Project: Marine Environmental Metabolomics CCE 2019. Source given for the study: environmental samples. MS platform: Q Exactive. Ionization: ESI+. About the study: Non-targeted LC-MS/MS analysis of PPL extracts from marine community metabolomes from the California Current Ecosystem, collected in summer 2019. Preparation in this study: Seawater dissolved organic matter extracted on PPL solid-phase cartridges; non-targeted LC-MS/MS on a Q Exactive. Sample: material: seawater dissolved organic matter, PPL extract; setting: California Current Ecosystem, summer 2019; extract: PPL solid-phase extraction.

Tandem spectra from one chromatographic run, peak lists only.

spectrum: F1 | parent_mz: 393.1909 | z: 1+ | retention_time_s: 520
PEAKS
(393.1961, 100.0)
(315.1595, 84.5)
(376.1835, 84.1)
(361.1648, 68.6)
(301.1435, 64.9)
(255.1381, 63.8)
(333.1696, 55.9)
(375.1806, 55.0)
(343.1539, 54.5)
(241.1219, 53.8)

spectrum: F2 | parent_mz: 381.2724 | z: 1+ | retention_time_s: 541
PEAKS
(381.2728, 100.0)
(229.1225, 10.6)
(303.1597, 10.0)
(243.1375, 9.7)
(271.1331, 8.4)
(225.1276, 8.3)
(289.1439, 8.0)
(133.1013, 7.5)
(349.1636, 7.4)
(173.0960, 7.3)

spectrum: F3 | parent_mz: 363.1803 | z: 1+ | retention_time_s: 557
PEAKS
(363.1794, 100.0)
(285.1487, 79.3)
(271.1331, 62.4)
(243.1382, 61.8)
(331.1535, 59.5)
(257.1532, 55.0)
(303.1597, 53.4)
(225.1277, 44.0)
(313.1434, 42.1)
(197.1328, 40.7)

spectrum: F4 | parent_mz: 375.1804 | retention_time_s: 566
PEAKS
(375.1793, 100.0)
(297.1486, 47.5)
(315.1591, 47.5)
(343.1539, 43.6)
(255.1384, 41.8)
(237.1278, 38.1)
(283.1331, 36.6)
(269.1544, 35.3)
(241.1225, 28.9)
(297.1850, 28.8)

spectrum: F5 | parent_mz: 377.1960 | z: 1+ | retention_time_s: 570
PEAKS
(299.1648, 100.0)
(377.2001, 98.4)
(285.1487, 96.3)
(345.1703, 89.8)
(317.1755, 85.9)
(327.1588, 78.9)
(239.1435, 76.2)
(359.1855, 74.6)
(267.1384, 73.8)
(257.1544, 73.4)

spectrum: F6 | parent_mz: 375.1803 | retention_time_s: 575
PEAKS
(375.1786, 100.0)
(315.1589, 75.2)
(255.1377, 71.1)
(283.1332, 58.8)
(297.1487, 55.3)
(237.1276, 53.1)
(270.2700, 50.6)
(343.1535, 49.5)
(269.1538, 45.8)
(241.1227, 39.7)

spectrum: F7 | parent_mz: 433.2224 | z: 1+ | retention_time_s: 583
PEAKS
(119.0859, 100.0)
(107.0857, 63.4)
(355.1907, 58.3)
(133.1011, 57.5)
(171.1167, 54.8)
(145.1008, 52.5)
(135.0804, 52.5)
(401.2020, 51.1)
(327.1593, 51.1)
(401.1497, 48.5)

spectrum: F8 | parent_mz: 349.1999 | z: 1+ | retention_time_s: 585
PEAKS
(349.1995, 100.0)
(317.1753, 13.2)
(257.1537, 11.9)
(271.1694, 11.8)
(229.1224, 11.6)
(289.1803, 11.5)
(331.1912, 11.1)
(289.1442, 10.1)
(257.1178, 9.6)
(119.0859, 9.2)

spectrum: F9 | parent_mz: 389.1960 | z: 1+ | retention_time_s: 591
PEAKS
(389.1944, 100.0)
(357.1696, 59.8)
(269.1537, 54.1)
(311.1642, 52.6)
(329.1751, 50.3)
(297.1487, 42.3)
(279.1384, 41.1)
(119.0856, 38.4)
(251.1438, 37.6)
(159.1171, 36.8)

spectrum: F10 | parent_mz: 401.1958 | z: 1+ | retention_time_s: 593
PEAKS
(401.1923, 100.0)
(384.1807, 49.3)
(119.0859, 29.6)
(281.1542, 28.9)
(341.1750, 28.7)
(383.2246, 27.9)
(107.0859, 25.8)
(369.1694, 25.5)
(323.1646, 24.4)
(157.1011, 22.2)

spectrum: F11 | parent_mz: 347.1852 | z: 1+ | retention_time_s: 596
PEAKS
(347.1844, 100.0)
(279.2319, 76.5)
(287.1644, 75.4)
(81.0705, 68.9)
(95.0860, 63.1)
(315.1590, 60.9)
(255.1385, 51.5)
(227.1427, 49.0)
(109.1016, 48.1)
(269.1536, 47.5)

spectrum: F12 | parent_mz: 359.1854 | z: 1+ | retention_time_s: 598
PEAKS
(359.1842, 100.0)
(327.1594, 83.0)
(267.1386, 76.2)
(299.1649, 73.0)
(239.1431, 55.5)
(225.1279, 47.8)
(285.1487, 42.6)
(254.1098, 42.4)
(281.1541, 41.4)
(211.1119, 36.8)

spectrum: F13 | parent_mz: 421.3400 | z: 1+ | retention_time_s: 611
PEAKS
(421.3384, 100.0)
(363.3338, 56.7)
(126.0528, 55.3)
(318.2762, 44.9)
(159.1165, 40.1)
(135.0807, 35.4)
(107.0859, 34.5)
(119.0859, 34.5)
(109.1013, 34.0)
(133.1018, 31.9)

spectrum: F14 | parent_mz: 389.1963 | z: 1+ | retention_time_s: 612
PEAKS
(389.1916, 100.0)
(357.1685, 58.0)
(297.1484, 52.2)
(255.1375, 43.1)
(357.2066, 41.4)
(329.2059, 40.2)
(329.1746, 38.0)
(187.1116, 37.1)
(157.1012, 36.7)
(269.1543, 36.1)

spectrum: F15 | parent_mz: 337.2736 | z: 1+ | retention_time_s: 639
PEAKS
(109.1016, 100.0)
(95.0861, 65.9)
(337.2725, 62.5)
(191.1795, 54.8)
(121.1015, 48.3)
(123.1170, 44.6)
(135.1170, 39.9)
(151.1482, 34.5)
(107.0858, 34.2)
(89.0603, 33.3)

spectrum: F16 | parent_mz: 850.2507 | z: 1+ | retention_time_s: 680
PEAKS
(355.0700, 100.0)
(91.0579, 87.6)
(299.0617, 75.1)
(285.0096, 72.5)
(359.0285, 57.9)
(225.0430, 28.2)
(223.0638, 23.0)
(167.0554, 22.9)
(371.1013, 20.7)
(268.9784, 20.6)

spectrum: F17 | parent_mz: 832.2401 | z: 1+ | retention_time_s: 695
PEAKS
(355.0702, 100.0)
(299.0618, 86.5)
(239.0950, 54.7)
(91.0579, 52.1)
(285.0095, 33.6)
(167.0555, 30.2)
(359.0287, 28.1)
(225.0431, 23.5)
(221.0842, 22.7)
(149.0450, 21.1)

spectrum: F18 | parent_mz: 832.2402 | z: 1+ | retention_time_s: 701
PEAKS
(299.0619, 100.0)
(355.0700, 94.3)
(91.0580, 71.9)
(239.0949, 50.0)
(285.0098, 48.8)
(167.0556, 34.7)
(359.0280, 31.6)
(149.0450, 25.5)
(225.0432, 24.2)
(221.0845, 17.6)

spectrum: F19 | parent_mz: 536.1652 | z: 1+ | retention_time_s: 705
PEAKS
(299.0618, 100.0)
(167.0555, 28.7)
(149.0450, 17.5)
(344.9765, 17.3)
(91.0579, 15.7)
(281.0511, 14.0)
(415.0373, 13.3)
(359.0290, 8.5)
(239.0952, 7.7)
(283.0302, 6.8)

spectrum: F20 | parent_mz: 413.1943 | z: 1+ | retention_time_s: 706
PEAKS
(413.1947, 100.0)
(142.9387, 17.8)
(372.1663, 13.8)
(333.2379, 4.5)
(296.2949, 2.9)
(371.1629, 2.0)
(401.7122, 1.2)
(109.1020, 0.9)
(404.9241, 0.8)
(300.1684, 0.8)

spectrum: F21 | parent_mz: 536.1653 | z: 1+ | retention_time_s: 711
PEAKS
(299.0620, 100.0)
(167.0556, 29.0)
(149.0450, 21.3)
(344.9766, 15.7)
(281.0516, 13.8)
(415.0381, 13.4)
(91.0580, 13.0)
(239.0953, 8.2)
(359.0292, 7.3)
(283.0309, 6.3)

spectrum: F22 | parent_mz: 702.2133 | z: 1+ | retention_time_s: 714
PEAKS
(355.0700, 100.0)
(91.0579, 85.3)
(299.0618, 76.1)
(359.0285, 69.4)
(285.0097, 68.1)
(223.0638, 42.9)
(225.0430, 36.5)
(429.0886, 28.5)
(167.0555, 27.3)
(371.1012, 24.2)

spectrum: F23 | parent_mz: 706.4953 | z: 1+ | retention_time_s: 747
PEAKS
(495.2659, 100.0)
(551.3286, 62.7)
(607.3915, 61.0)
(439.2038, 60.7)
(383.1407, 36.7)
(663.4542, 31.0)
(327.0768, 12.2)
(383.1854, 3.2)

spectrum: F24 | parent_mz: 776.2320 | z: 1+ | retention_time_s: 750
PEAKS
(355.0701, 100.0)
(299.0619, 95.8)
(91.0580, 81.1)
(359.0285, 69.1)
(285.0097, 66.5)
(223.0638, 34.6)
(225.0430, 32.9)
(167.0555, 27.1)
(371.1013, 23.9)
(429.0889, 21.3)

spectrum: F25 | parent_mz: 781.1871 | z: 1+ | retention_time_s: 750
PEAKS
(781.1882, 100.0)
(357.0682, 22.3)
(358.0681, 17.2)
(91.0579, 16.2)
(301.0587, 12.7)
(356.0711, 10.8)
(361.0264, 10.0)
(302.0612, 7.5)
(225.0627, 7.3)
(299.0627, 7.2)
